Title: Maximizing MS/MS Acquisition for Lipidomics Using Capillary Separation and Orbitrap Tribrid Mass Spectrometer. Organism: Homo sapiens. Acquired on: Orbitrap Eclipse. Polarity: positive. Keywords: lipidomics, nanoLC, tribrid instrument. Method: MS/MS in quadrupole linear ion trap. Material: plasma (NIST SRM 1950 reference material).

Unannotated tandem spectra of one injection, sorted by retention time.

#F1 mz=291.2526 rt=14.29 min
high, >30%: 57.043; 71.016; 89.012; 109.122; 120.990; 123.032; 199.068; 249.165; 255.226; 273.272.

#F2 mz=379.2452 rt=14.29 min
high, >30%: 57.024; 71.032; 85.100; 89.015; 133.165; 250.073; 323.168; 361.236. mid, 10-30%: 123.115; 239.095.

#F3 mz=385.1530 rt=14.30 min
high, >30%: 119.107; 120.091. mid, 10-30%: 135.172; 167.076; 223.105; 225.021; 227.035; 241.006; 301.017. low, <10%: 149.062.

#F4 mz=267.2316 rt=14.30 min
high, >30%: 57.014; 99.051; 225.156. mid, 10-30%: 81.072; 83.061; 95.097; 97.075; 109.115; 133.083; 249.113.

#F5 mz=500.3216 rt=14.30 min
high, >30%: 74.027; 195.140; 353.153; 359.325; 409.267; 437.242. mid, 10-30%: 61.932; 173.108; 328.202; 482.238.

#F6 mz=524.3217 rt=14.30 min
high, >30%: 123.090; 138.159. mid, 10-30%: 55.940; 80.990; 104.045; 183.851; 184.212; 195.076; 270.168; 471.419.

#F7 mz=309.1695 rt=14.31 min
high, >30%: 253.132; 309.166. mid, 10-30%: 58.990; 123.109; 197.042. low, <10%: 57.020; 83.065; 95.039; 109.037; 207.137.

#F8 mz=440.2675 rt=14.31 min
high, >30%: 71.029; 89.015; 133.081; 177.068; 283.044. mid, 10-30%: 56.988; 85.102; 180.909; 198.924; 423.282.

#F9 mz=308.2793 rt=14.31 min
high, >30%: 57.039; 58.988; 71.011; 84.963; 89.067; 101.055; 133.120; 151.028. mid, 10-30%: 121.066; 290.248.

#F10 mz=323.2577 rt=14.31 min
high, >30%: 56.984; 83.019; 95.100; 97.044; 98.967; 109.064; 121.090; 123.087; 267.075; 305.090.

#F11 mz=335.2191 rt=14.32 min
high, >30%: 335.224. mid, 10-30%: 57.011; 89.051. low, <10%: 71.101; 81.103; 85.120; 133.004; 148.975; 195.105; 294.148.

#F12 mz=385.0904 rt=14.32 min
high, >30%: 99.074; 221.103; 224.974; 239.068. mid, 10-30%: 91.063; 148.967; 159.949; 167.065; 244.009; 299.017.

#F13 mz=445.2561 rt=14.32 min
high, >30%: 203.086; 204.065; 358.975. mid, 10-30%: 73.018; 90.993; 148.935; 166.990; 185.097; 224.995; 341.033.

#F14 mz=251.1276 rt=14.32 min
high, >30%: 59.038; 149.023. mid, 10-30%: 56.936; 95.115; 99.004; 120.145; 191.154; 209.138; 233.098. low, <10%: 121.094.

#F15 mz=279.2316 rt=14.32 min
high, >30%: 149.024; 149.974. mid, 10-30%: 57.026. low, <10%: 57.987.

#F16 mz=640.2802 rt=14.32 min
high, >30%: 509.207; 565.191; 583.324; 621.229. mid, 10-30%: 527.097. low, <10%: 336.963; 369.070; 377.069; 582.902; 621.792.

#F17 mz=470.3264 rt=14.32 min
high, >30%: 105.103; 184.042; 185.115. mid, 10-30%: 119.049; 186.077; 227.188; 452.274. low, <10%: 87.096; 89.077; 142.057.

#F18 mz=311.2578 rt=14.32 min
high, >30%: 221.022; 225.035; 238.957; 255.127. mid, 10-30%: 56.939; 72.955; 91.079; 199.023. low, <10%: 69.075; 123.102.

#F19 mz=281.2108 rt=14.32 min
high, >30%: 56.958; 69.061; 83.048; 95.079; 107.140; 135.055; 149.019; 149.996; 151.023; 266.885.

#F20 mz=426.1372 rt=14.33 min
high, >30%: 229.043. mid, 10-30%: 88.983; 101.090; 102.092; 202.237; 271.127; 288.943; 349.177; 408.249. low, <10%: 246.862.

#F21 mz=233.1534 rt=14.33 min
high, >30%: 56.972; 107.030; 109.073; 121.042; 123.033; 149.003; 159.037; 177.095; 191.064; 215.072.

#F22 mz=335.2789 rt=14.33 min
high, >30%: 56.910; 71.000; 81.054; 84.999; 89.077; 109.063; 133.064; 151.103; 301.285; 318.193.

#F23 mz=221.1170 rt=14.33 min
high, >30%: 72.974; 74.041; 91.045; 92.100. mid, 10-30%: 96.016; 138.051; 162.037; 165.981; 180.125; 204.047.

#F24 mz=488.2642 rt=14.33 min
high, >30%: 74.058; 89.077; 119.085; 133.121; 165.077; 277.225; 359.129; 471.200. mid, 10-30%: 121.074; 471.576.

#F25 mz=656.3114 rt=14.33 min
high, >30%: 89.028; 132.990; 567.238; 623.408. mid, 10-30%: 87.018; 131.014; 227.172; 566.095; 640.469; 641.518.

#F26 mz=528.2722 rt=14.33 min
high, >30%: 88.988; 133.115. mid, 10-30%: 70.996; 85.095; 102.125; 102.953; 119.047; 177.098; 371.224; 511.314.

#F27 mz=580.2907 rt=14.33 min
high, >30%: 133.040. mid, 10-30%: 119.015; 279.202; 301.063; 302.190; 520.211. low, <10%: 162.085; 184.108; 428.990; 429.304.

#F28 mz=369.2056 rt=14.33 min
high, >30%: 119.083. mid, 10-30%: 149.044; 167.017; 300.002. low, <10%: 150.005; 167.963; 298.944; 328.108.

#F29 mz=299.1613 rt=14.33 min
high, >30%: 54.895; 57.022; 82.959; 95.070; 186.994; 243.098; 253.190; 281.174. mid, 10-30%: 123.114; 199.111.

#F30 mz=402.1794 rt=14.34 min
high, >30%: 99.031; 100.067; 125.101; 149.038; 222.064; 225.061; 226.103; 240.120; 296.158. mid, 10-30%: 347.165.

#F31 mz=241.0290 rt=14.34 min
high, >30%: 54.988; 57.010; 68.962; 71.085; 81.085; 83.108; 109.094; 121.145; 184.989; 223.138.

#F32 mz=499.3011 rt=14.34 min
high, >30%: 88.967; 119.128; 123.090; 133.059; 313.235. mid, 10-30%: 82.988; 195.232; 283.130; 379.155; 481.332.

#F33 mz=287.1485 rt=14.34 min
high, >30%: 69.005; 99.044; 111.125; 175.011; 269.126. mid, 10-30%: 105.092; 161.057; 208.976; 227.079; 245.155.

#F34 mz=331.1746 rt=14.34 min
high, >30%: 99.044. mid, 10-30%: 81.093; 107.967; 148.933; 201.208; 228.921; 268.228; 271.115; 313.126. low, <10%: 54.910.

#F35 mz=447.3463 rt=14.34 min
high, >30%: 60.004; 84.949; 95.123; 133.012. mid, 10-30%: 66.943; 81.013; 109.078; 119.093; 121.077; 148.972.

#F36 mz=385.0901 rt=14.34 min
high, >30%: 119.109; 120.115; 226.992. mid, 10-30%: 135.068; 149.057; 225.042; 240.942; 331.049. low, <10%: 167.081; 370.190.

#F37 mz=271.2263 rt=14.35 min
high, >30%: 56.994; 57.974; 69.068; 81.099; 83.102; 84.096; 85.043; 90.020; 123.159; 254.109.

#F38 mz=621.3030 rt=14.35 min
high, >30%: 509.228; 565.261. mid, 10-30%: 361.282. low, <10%: 89.072; 133.108; 154.984; 269.209; 287.281; 336.975; 393.058.

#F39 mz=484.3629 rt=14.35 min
high, >30%: 89.085; 123.118; 133.007; 285.233; 327.185. mid, 10-30%: 71.009; 85.047; 102.135; 177.049; 467.336.

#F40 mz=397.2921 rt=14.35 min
high, >30%: 84.997. mid, 10-30%: 59.988; 339.303. low, <10%: 57.035; 97.080; 119.041; 120.083; 135.129; 144.060; 219.185.

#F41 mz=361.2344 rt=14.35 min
high, >30%: 129.042; 185.017. mid, 10-30%: 95.120; 301.134. low, <10%: 56.915; 81.106; 93.064; 137.063; 157.041; 343.263.

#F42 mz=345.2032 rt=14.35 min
high, >30%: 80.948; 95.131; 102.097; 123.091; 137.173; 165.075; 189.033; 215.118; 289.132; 327.160.

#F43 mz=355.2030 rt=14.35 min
high, >30%: 73.108; 91.050; 285.018. mid, 10-30%: 56.927; 119.109; 174.976; 199.094; 231.094; 267.167; 299.177.

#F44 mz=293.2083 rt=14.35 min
high, >30%: 123.005. mid, 10-30%: 197.021. low, <10%: 100.984; 148.993.

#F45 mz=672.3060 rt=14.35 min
high, >30%: 525.232; 565.276; 581.280; 599.242; 621.305; 655.300. mid, 10-30%: 509.191; 623.312; 637.299. low, <10%: 567.159.

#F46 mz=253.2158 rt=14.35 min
high, >30%: 56.942; 68.996; 81.066; 83.047; 95.100; 99.053; 109.071; 123.160; 141.041; 197.126.

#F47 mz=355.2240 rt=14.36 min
high, >30%: 72.939; 90.965; 284.987. mid, 10-30%: 56.964; 119.120; 174.934; 199.095; 231.036; 268.906; 299.222.

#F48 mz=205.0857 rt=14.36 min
high, >30%: 149.004; 149.966; 164.925. mid, 10-30%: 56.992; 120.923; 121.975; 135.942; 164.038; 188.057; 191.076.

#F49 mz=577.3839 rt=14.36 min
high, >30%: 88.991; 104.065; 133.095; 134.016; 184.108; 277.139; 278.350; 560.452. mid, 10-30%: 177.119; 448.406.

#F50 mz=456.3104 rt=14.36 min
high, >30%: 88.035; 456.316. mid, 10-30%: 119.021; 385.344. low, <10%: 102.061; 123.096; 142.060; 306.124; 327.101; 421.256.

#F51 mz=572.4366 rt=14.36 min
high, >30%: 71.100; 85.085; 89.004; 133.147; 177.121; 183.995. mid, 10-30%: 83.027; 119.053; 326.833; 555.424.

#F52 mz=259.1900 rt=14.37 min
high, >30%: 56.928; 69.050; 83.104; 101.092; 105.036; 128.994; 147.061; 175.154; 189.176; 203.051.

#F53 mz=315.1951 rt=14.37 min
high, >30%: 57.029; 91.018; 92.037; 121.104; 139.077; 149.003; 187.077; 203.109. mid, 10-30%: 81.001; 226.114.

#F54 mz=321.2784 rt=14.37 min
high, >30%: 69.080; 81.005; 95.053; 99.039; 109.115; 121.071; 123.043; 137.022; 149.061; 303.164.

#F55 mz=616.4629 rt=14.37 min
high, >30%: 89.073; 133.117. mid, 10-30%: 84.954; 87.018; 117.084; 177.066; 360.108; 598.360; 599.208. low, <10%: 320.157.

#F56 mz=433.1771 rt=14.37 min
high, >30%: 119.074; 120.106. mid, 10-30%: 98.979; 135.057; 136.065. low, <10%: 68.924; 71.033; 85.041; 148.949; 321.263.

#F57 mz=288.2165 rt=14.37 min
high, >30%: 271.207. mid, 10-30%: 57.035; 270.181. low, <10%: 68.986; 80.951; 83.008; 85.028; 98.985; 217.085; 245.905.

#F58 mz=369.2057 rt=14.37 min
high, >30%: 73.035; 91.043; 101.049; 110.963; 129.044; 146.997; 268.311; 284.986. mid, 10-30%: 301.042; 355.026.

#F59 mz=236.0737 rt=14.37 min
high, >30%: 56.997; 95.062; 140.987; 180.092; 219.016. mid, 10-30%: 77.043; 104.010; 105.015; 179.054. low, <10%: 208.040.

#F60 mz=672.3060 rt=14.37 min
high, >30%: 526.116; 566.246; 582.260; 622.349; 656.377. mid, 10-30%: 565.255; 600.247; 638.285. low, <10%: 624.119; 624.449.
